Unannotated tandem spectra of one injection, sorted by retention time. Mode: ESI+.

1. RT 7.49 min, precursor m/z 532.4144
532.4141 100
487.3978 2
257.1374 3
256.1345 13
252.0217 2
245.1229 2
244.1351 5
240.0989 2
230.1260 2
218.1217 2
199.1334 2
198.1321 3
156.0787 2

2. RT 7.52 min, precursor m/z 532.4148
532.4150 100
486.3956 5
386.2266 3
335.1740 4
256.1328 8
244.1272 6
244.0419 3
230.1247 4
210.1382 5
184.0762 5
171.0049 5
165.0296 3
145.1079 3
121.0927 3

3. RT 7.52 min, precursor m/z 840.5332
784.5045 3
783.5600 9
782.5562 23
781.5413 4
780.6579 4
724.5041 8
723.4985 9
654.5977 6
600.5002 6
599.5004 14
598.5091 3
578.5409 4
577.5150 12
478.3337 5
467.2511 4
360.1235 3
344.3218 3
341.3156 4
186.0751 5
185.0809 11
184.0744 100
164.9940 6
146.9853 30
146.9598 5
125.0048 6
124.9647 3
113.1000 3
109.0907 4

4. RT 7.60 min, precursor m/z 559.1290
559.1279 100
392.1994 5
359.0528 7
333.1220 4
301.1841 4
300.0536 5
227.0301 6

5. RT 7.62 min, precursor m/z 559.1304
559.1371 100
348.1985 5
301.0576 10
286.0096 5
199.1923 5
194.9538 5
140.0745 6

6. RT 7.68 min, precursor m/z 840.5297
837.5919 4
783.5596 9
782.5679 17
782.3663 2
724.5253 3
724.4808 3
723.4876 7
723.4094 2
723.2981 2
654.6176 3
654.5718 2
600.4822 3
599.4824 7
578.5173 3
577.5202 2
577.4842 3
467.2505 4
360.1781 2
186.0752 5
185.0706 8
184.0756 100
146.9847 18
125.0024 2
104.0967 2

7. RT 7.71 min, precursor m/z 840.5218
838.6915 2
838.5810 2
783.5825 12
782.5692 12
782.4227 3
780.6193 2
777.5335 3
724.5038 7
724.4649 5
723.4865 10
723.4128 6
721.4639 3
654.5510 2
600.5056 7
599.5087 7
599.4763 7
578.5179 2
577.5245 3
577.4685 3
526.3083 3
478.3392 2
467.2385 3
186.0751 4
185.0803 13
184.0753 100
164.9921 7
147.9881 2
146.9842 23

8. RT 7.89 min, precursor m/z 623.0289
623.0325 74
559.0090 6
558.0143 26
541.0112 10
540.9954 9
540.0067 100
478.9838 6
477.9874 45
475.9941 23
457.9875 11
455.9853 21
416.9584 5
415.9723 17
413.9781 18
393.9698 27
373.9648 7
353.9445 6
352.9360 5
351.9587 12
331.9580 13
309.9452 5
292.9322 5
291.9396 8
290.9354 6
289.9438 7
287.9546 7
245.9317 6
204.9738 5

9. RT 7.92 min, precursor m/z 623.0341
623.0289 79
558.0156 28
557.9502 6
541.0125 15
540.0049 100
478.9795 9
477.9895 41
477.9015 4
475.9926 27
457.9814 7
455.9915 23
416.9590 4
415.9751 11
413.9752 14
393.9679 25
353.9634 5
353.9407 6
352.9414 7
351.9643 7
331.9544 11
292.9280 4
291.9357 4
290.9277 6
289.9454 10
248.9809 6
247.9325 7
245.9378 5
204.9756 7

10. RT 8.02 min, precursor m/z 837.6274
835.6639 3
834.6008 2
782.5669 4
778.5406 2
777.5299 3
723.4877 2
653.6052 3
653.5358 5
652.5997 5
651.5357 2
599.5009 4
185.0806 11
184.0743 100
146.9835 10

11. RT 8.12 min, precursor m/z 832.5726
776.6187 3
776.5688 2
775.5854 2
775.5146 3
773.5085 6
653.5995 2
652.5992 4
652.5609 3
650.5114 5
650.4492 3
649.5220 13
627.5132 3
341.3080 3
185.0796 3
184.0748 100
146.9844 17

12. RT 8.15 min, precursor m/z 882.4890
882.4819 14
880.4959 5
812.5089 4
782.5992 4
751.5332 6
602.2340 4
504.3351 6
486.1122 5
306.9730 13
306.8925 4
305.9777 100
303.9801 10
287.9111 4
251.0526 4
216.9209 4
207.0203 4
185.0822 4
184.0750 11
146.9818 8
109.1065 5
105.0692 5
102.0957 5

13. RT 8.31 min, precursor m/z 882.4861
882.4920 17
771.7011 4
628.2835 4
577.5157 6
506.3530 4
497.1985 4
307.9785 4
306.9863 17
305.9797 100
305.9048 5
303.9879 8
293.9881 4
287.9880 6
285.9968 4
285.9163 4
283.0151 4
268.0197 4
264.2410 4
200.8548 5
184.0772 5
146.9754 5
134.9957 4
119.0885 4
104.1152 5

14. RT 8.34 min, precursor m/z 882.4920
812.6057 5
810.5744 6
782.5763 5
655.6219 4
614.4852 5
564.2866 4
479.2792 4
358.1983 4
347.0985 4
307.9593 5
306.9769 14
305.9845 100
305.8156 6
303.9872 8
295.9470 4
293.9858 7
184.0736 10
146.9823 19
135.0066 5

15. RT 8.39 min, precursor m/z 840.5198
838.6208 3
837.6769 3
836.6226 3
783.5388 5
783.5012 3
782.5678 11
782.4781 5
779.5707 3
778.4644 2
777.6235 3
724.5099 3
723.4821 5
655.6315 4
654.5864 5
653.5178 3
651.5513 3
631.5453 2
599.5004 10
578.5178 2
577.5059 3
249.1404 2
226.9558 2
186.0781 3
185.0797 12
184.0748 100
147.9876 3
146.9850 11
125.0039 4

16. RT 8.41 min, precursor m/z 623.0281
623.0298 100
559.0183 5
558.0163 27
541.0110 12
540.0067 96
539.8769 5
477.9893 45
475.9946 20
457.9753 9
455.9861 20
415.9779 11
415.9418 5
413.9724 21
395.9632 6
393.9708 23
391.9764 5
373.9627 5
354.9456 5
353.9542 5
351.9641 9
333.9447 5
331.9538 14
329.9507 5
311.9489 5
289.9530 6
269.9316 6
247.9328 5
125.9951 8

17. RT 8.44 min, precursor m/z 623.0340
623.0325 85
558.0163 31
541.0109 14
540.0063 100
478.9754 10
477.9879 34
475.9926 34
457.9833 9
455.9856 21
415.9694 17
414.9443 4
413.9768 19
393.9683 27
391.9663 4
373.9669 9
353.9523 7
352.9440 5
351.9573 12
331.9554 16
311.9492 5
291.9479 4
290.9264 6
289.9471 11
269.9399 7
267.9420 4
247.9304 5
245.9319 5
204.9702 4

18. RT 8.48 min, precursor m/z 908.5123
908.5208 7
840.5193 4
808.5811 4
782.4659 5
599.4902 6
576.9887 4
560.4970 4
347.1983 5
314.1309 4
306.9848 14
305.9795 100
303.9999 8
294.8620 4
293.0854 5
283.9982 4
283.0262 10
270.2903 5
184.0752 9
146.9836 16
122.1131 4
104.1142 6

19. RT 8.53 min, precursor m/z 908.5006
783.5615 7
782.5598 11
723.5047 5
627.5419 5
624.2619 4
604.5285 4
599.5195 4
307.9791 12
306.9847 12
306.8204 5
305.9802 100
305.9258 6
303.9690 4
284.0171 4
283.9958 4
283.0093 6
282.9903 5
216.9067 4
206.0550 4
200.9897 4
146.9873 11
104.1115 10

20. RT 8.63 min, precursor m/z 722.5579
722.5490 100
719.3319 4
578.5471 3
415.3047 5
296.3268 3
291.8648 3
283.8349 3
274.0979 3
226.9562 5
216.9265 4
185.0633 4
184.0740 68
131.0655 4
114.0762 5

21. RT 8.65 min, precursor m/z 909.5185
783.5645 4
782.5678 12
724.5439 4
666.1834 5
649.4415 5
597.3552 4
546.8136 4
377.0016 4
307.9895 12
306.9771 19
305.9799 100
305.8493 5
303.9876 9
284.0084 5
283.0139 5
264.2716 7
229.1437 5
184.0789 6
146.9814 9
104.1088 7

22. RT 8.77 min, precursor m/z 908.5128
908.5112 10
847.6187 4
783.5519 8
782.5374 4
723.4441 7
605.5590 5
605.4009 4
534.5228 6
430.0641 5
312.1748 4
306.9764 11
305.9784 100
303.9793 9
299.1261 4
287.9686 5
283.0226 8
268.0128 5
267.0005 5
229.9904 4
222.9074 6
134.9986 4
104.1121 5

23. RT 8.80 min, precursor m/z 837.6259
835.6654 5
782.5777 5
778.5919 4
777.5607 4
776.5916 4
776.5056 3
721.4716 3
654.6323 4
653.6015 3
653.5616 3
652.5980 8
652.5366 3
650.5244 4
631.6534 2
631.5668 3
599.4995 5
544.3036 3
295.9368 2
226.9507 4
207.9936 3
186.0758 3
185.0773 12
184.8960 4
184.0735 100
184.0311 4
164.9961 3
146.9870 16
128.9752 3

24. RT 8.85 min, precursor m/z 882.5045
811.6174 6
811.5578 6
754.5527 5
738.5177 5
641.5900 5
385.0013 5
382.8699 5
307.9589 6
306.9853 12
305.9781 100
305.9102 8
303.9804 5
298.9121 5
296.9846 8
291.8726 6
228.8952 6
226.9503 6
146.9788 11
111.1206 5
104.1107 5

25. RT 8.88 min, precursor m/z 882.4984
882.4854 23
880.4404 5
810.6224 5
544.2631 5
541.8416 5
518.7325 5
405.8824 5
402.7410 6
307.9919 5
306.9739 9
305.9800 100
305.9283 7
303.9871 7
283.9989 8
246.9142 5
233.2037 7
184.0699 6
146.9860 13
102.0632 5
99.1266 6

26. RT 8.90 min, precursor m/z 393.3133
393.3119 36
270.2060 4
269.1862 28
268.1837 100
268.1026 6
267.1693 6
255.1635 4
253.1584 14
227.1438 8
223.1373 5
215.1399 7
214.1332 9
207.1166 5
199.1130 9
195.1132 7
184.1201 8
184.0763 7
183.1205 7
173.0988 7
171.1219 4
169.1031 5
155.0894 7
149.1353 5
145.1048 10
131.0902 4
121.1040 4
109.1023 5
95.0846 5

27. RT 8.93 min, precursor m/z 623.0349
623.0312 88
558.0139 33
541.0056 14
540.0059 100
477.9844 41
477.0020 6
475.9937 26
457.9672 9
455.9836 21
415.9669 12
413.9809 14
411.9836 5
395.9700 7
393.9668 17
391.9778 5
373.9493 8
353.9514 11
351.9597 12
331.9544 17
329.9512 5
291.9424 7
290.9252 6
289.9432 7
288.9965 6
287.9466 14
248.9774 6
204.9785 7
125.9897 6

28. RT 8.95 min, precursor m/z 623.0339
623.0319 98
558.0175 49
541.0123 22
540.0082 100
539.9351 11
478.9894 9
477.9952 30
475.9940 22
457.9738 9
455.9890 27
415.9746 16
414.9655 6
413.9756 12
395.9596 6
394.9632 6
393.9779 24
373.9589 6
371.9648 6
353.9587 9
351.9664 15
333.9488 7
331.9536 16
291.9443 8
289.9489 8
248.9833 6
216.9236 6
168.0053 9
125.9939 7

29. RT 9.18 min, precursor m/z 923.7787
923.7651 100
922.0280 11
921.7657 8
921.6571 9
921.4448 6
782.5627 8
642.4929 6
641.5178 16
640.4786 12
639.5070 10
578.5288 6
321.2354 12
320.2108 6
319.2220 21
319.1838 7
301.2038 7
184.0703 6
152.0902 7
146.9865 17

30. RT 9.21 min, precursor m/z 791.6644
449.3521 3
448.3517 6
427.3471 3
426.3391 17
426.2622 3
425.3347 45
409.3228 6
408.3278 21
407.4282 2
407.3253 100
226.9442 3
185.0808 4
184.0738 57

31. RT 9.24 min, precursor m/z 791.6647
788.6310 3
531.3578 3
449.3519 4
448.3516 11
427.3433 3
426.3447 17
426.2910 4
425.3347 52
425.2748 5
411.3653 3
409.3127 5
408.3197 20
408.2730 4
407.3256 91
407.2339 4
383.1174 3
294.9419 3
266.2614 3
226.9485 4
192.9907 3
192.0075 4
191.9850 3
186.0741 5
185.0745 14
184.0744 100
134.0161 3
125.0030 7
104.1155 3

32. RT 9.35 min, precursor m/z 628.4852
596.4310 4
562.5076 8
562.4750 7
561.5105 39
561.4227 4
561.3249 4
560.4991 100
560.4336 19
322.9749 4
227.9984 4
200.9554 4
176.0742 3
169.0312 4
162.0802 5
158.9713 4
135.0037 10

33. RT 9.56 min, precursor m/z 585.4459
585.4454 100
583.5834 5
529.3809 8
382.8772 5
321.1647 5
287.1519 5
287.0534 5
256.9266 5
226.9467 12
203.0459 5
184.9861 7
175.0350 6
158.9650 12
107.9705 10

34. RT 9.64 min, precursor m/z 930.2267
930.2291 100
807.5142 7
562.5063 7
542.9308 7
501.9471 7
428.9408 7
384.8626 10
362.9288 12
355.0558 9
354.8816 8
352.8849 16
352.7917 7
337.2606 8
336.9310 9
303.0125 12
268.9793 8
226.9499 35
216.9258 21
200.9560 9
175.0176 9
148.9520 7
125.1202 7

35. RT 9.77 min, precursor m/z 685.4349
685.4347 100

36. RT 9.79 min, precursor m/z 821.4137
703.4386 6
687.4443 11
686.4264 28
686.3685 6
686.2441 5
685.4361 100
685.3332 9
640.5430 5
638.6445 6
410.8668 5
344.8933 5
282.2782 11
282.2273 6
270.9831 6
226.9504 19
184.0796 10
158.9601 7
149.1383 5
116.1137 8

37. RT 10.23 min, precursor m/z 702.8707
497.9855 4
477.3229 4
431.0728 4
373.2253 5
362.9273 11
314.0391 4
297.0089 5
294.9324 6
227.9542 7
227.1640 4
226.9495 100
218.9171 4
200.9530 5
162.0512 6
158.9664 36
134.9690 4

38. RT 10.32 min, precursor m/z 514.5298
514.5318 100
343.2066 2
257.2720 3
256.2622 3
226.9529 2
200.0313 3
176.0675 11
175.9604 3
172.0516 3

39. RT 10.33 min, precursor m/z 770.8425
571.0388 5
430.9023 14
362.9239 9
297.9948 5
294.9243 8
270.9736 6
227.9539 13
226.9493 100
226.9149 14
216.9141 5
184.0681 6
163.0642 5
158.9701 12
158.9493 9

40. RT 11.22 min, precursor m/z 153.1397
153.1421 100
137.1085 6
125.1136 7
111.0984 11
98.0870 6
96.0847 11

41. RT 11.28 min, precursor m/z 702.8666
362.9341 7
331.1003 4
298.0368 6
294.9350 8
293.9686 4
226.9532 100
226.8796 6
158.9634 50
158.9351 5

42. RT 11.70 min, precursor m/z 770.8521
562.0519 5
430.9151 7
362.9221 10
298.0201 4
295.8573 4
294.9397 11
252.9379 4
228.9659 7
227.9549 8
226.9512 100
158.9625 24
156.9945 6
151.9804 4
135.0082 7

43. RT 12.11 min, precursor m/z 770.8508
768.6666 2
542.7617 3
498.8820 3
436.1850 2
430.9084 6
399.0675 3
362.9213 14
298.0130 3
294.9462 8
289.1423 2
243.9438 3
227.9595 4
226.9530 100
176.0528 3
175.0017 2
162.0518 4
159.9702 3
158.9707 20
135.0060 3

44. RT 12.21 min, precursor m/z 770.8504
430.9170 7
362.9235 15
294.9405 9
227.9557 4
226.9521 100
184.0735 5
158.9664 15

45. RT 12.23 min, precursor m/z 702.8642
430.9089 5
362.9258 10
294.9404 4
227.9574 3
226.9528 100
158.9657 21

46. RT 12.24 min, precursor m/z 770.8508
498.8963 2
430.9120 11
362.9254 20
294.9340 5
227.9563 3
226.9513 100
184.0767 3
158.9649 16

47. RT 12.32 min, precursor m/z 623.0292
623.0313 98
558.0212 31
557.9141 7
541.0093 15
540.0040 100
494.0132 8
477.9935 53
475.9945 22
475.9568 13
457.9742 7
455.9795 22
415.9683 13
413.9774 23
393.9722 29
353.9635 7
352.9326 6
351.9655 14
349.9598 8
333.9503 6
331.9516 13
331.8823 6
311.9390 7
291.9366 9
290.9205 7
289.9663 7
287.9536 9
267.9367 7
158.9599 6

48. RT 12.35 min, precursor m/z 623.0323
623.0328 83
559.0230 11
558.0159 40
541.0123 15
540.0084 100
539.9167 8
478.9857 7
477.9885 32
475.9952 29
457.9855 6
455.9937 14
455.9622 10
433.9739 6
416.9648 8
415.9749 14
413.9825 15
395.9680 6
393.9715 31
393.9295 9
351.9641 14
349.9619 7
331.9529 16
329.9588 6
309.9554 6
292.9183 9
291.9362 6
290.9233 6
289.9469 12

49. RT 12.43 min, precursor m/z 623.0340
623.0334 96
559.0095 5
558.0202 30
541.0053 10
540.0053 100
539.8537 4
478.9878 5
477.9886 36
475.9956 31
457.9830 8
455.9862 24
415.9723 17
413.9722 16
395.9656 6
393.9693 20
373.9580 5
353.9575 5
351.9594 7
333.9488 5
331.9543 11
291.9420 5
290.9268 6
289.9413 6
287.9472 6
269.9429 7
248.9644 4
204.9808 5
125.9969 5

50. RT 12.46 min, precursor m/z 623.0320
623.0326 100
559.0202 5
558.0176 34
557.9250 4
540.9991 9
540.0060 92
539.9023 5
477.9898 43
475.9940 26
457.9834 9
455.9872 18
415.9772 14
413.9815 16
411.9859 5
393.9703 18
391.9839 4
373.9605 5
353.9557 7
351.9554 8
331.9538 10
329.9621 4
311.9486 6
291.9363 4
290.9301 5
289.9487 8
287.9473 7
274.9370 4
269.9315 5

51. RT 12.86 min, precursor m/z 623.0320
623.0312 87
558.0174 33
541.0070 11
540.0068 100
478.9923 5
477.9895 38
475.9942 21
457.9835 7
455.9881 19
416.9615 4
415.9736 16
413.9791 17
395.9622 4
393.9701 21
373.9670 4
353.9565 5
351.9610 10
333.9500 4
331.9516 12
329.9585 4
309.9511 4
292.9239 4
291.9390 5
290.9265 5
289.9422 10
287.9468 4
269.9377 6
125.9949 5

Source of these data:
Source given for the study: animalia
Mass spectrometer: maXis
Preparation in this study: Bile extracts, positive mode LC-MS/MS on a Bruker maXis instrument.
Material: bile
Method: positive mode LC-MS/MS, maXis
Project: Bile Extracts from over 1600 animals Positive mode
